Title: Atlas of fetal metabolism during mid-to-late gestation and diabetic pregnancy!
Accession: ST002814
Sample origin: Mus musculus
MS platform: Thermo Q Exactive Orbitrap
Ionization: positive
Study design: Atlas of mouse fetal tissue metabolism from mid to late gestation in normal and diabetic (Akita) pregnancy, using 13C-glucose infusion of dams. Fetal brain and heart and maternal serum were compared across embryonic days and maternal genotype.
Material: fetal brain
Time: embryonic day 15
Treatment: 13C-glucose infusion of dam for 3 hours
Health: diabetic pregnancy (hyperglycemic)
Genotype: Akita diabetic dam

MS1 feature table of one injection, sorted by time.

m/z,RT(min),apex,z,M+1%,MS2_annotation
584.0861,9.41,8.8e5,1,38,Uridine diphosphate glucose; C15H24N2O17P2 [M+NH4]+
309.1641,9.41,5.7e5,1,22,
405.0074,9.41,3.9e5,1,11,
337.1700,9.47,4.0e5,1,26,
226.0547,9.47,3.2e5,1,8,
194.0838,9.52,5.5e5,-,-,C7H16NO3S+
239.1379,9.52,4.5e5,1,13,C12H19N2O3+
212.0941,9.57,2.4e7,-,-,C7H18NO4S+
214.0899,9.57,1.1e6,1,8,
422.0340,9.57,3.4e5,1,12,
508.0009,9.62,4.7e6,1,12,
570.9964,9.62,1.2e6,1,26,
529.9677,9.62,5.7e5,1,26,
177.0500,9.62,3.9e5,-,-,
525.0272,9.62,3.4e5,1,13,
278.0623,9.67,6.2e5,1,20,
261.0359,9.67,3.5e5,1,20,
243.0730,9.73,7.4e5,-,-,
242.6409,9.73,3.3e5,2,25,
375.1128,9.73,3.1e5,1,15,
175.1435,9.83,2.4e6,1,8,C8H19N2O2+
131.1175,9.88,2.6e5,1,11,
305.0964,9.94,1.2e7,1,12,
631.1676,9.94,2.3e6,1,26,C22H32N4NaO16+
327.0783,9.94,1.9e6,1,12,
408.1593,9.94,1.2e6,1,17,C15H26N3O10+
148.0599,9.94,1.1e6,-,-,glutamic acid; C5H9NO4 [M+H]+
609.1857,9.94,3.1e5,-,-,
475.2012,9.94,3.0e5,1,23,
343.0521,9.99,5.2e5,1,12,
538.1653,9.99,3.6e5,1,23,
613.1564,10.15,1.7e7,1,26,
307.0818,10.15,8.9e6,2,27,
308.0804,10.15,6.5e5,2,23,
309.1641,10.15,3.6e5,1,16,
104.1070,10.21,4.3e6,-,-,C5H14NO [M]+
118.0861,10.21,8.6e5,-,-,
635.1388,10.21,6.1e5,1,25,
203.1495,10.32,2.4e6,1,9,C8H19N4O2+
263.0861,10.37,4.5e5,1,11,
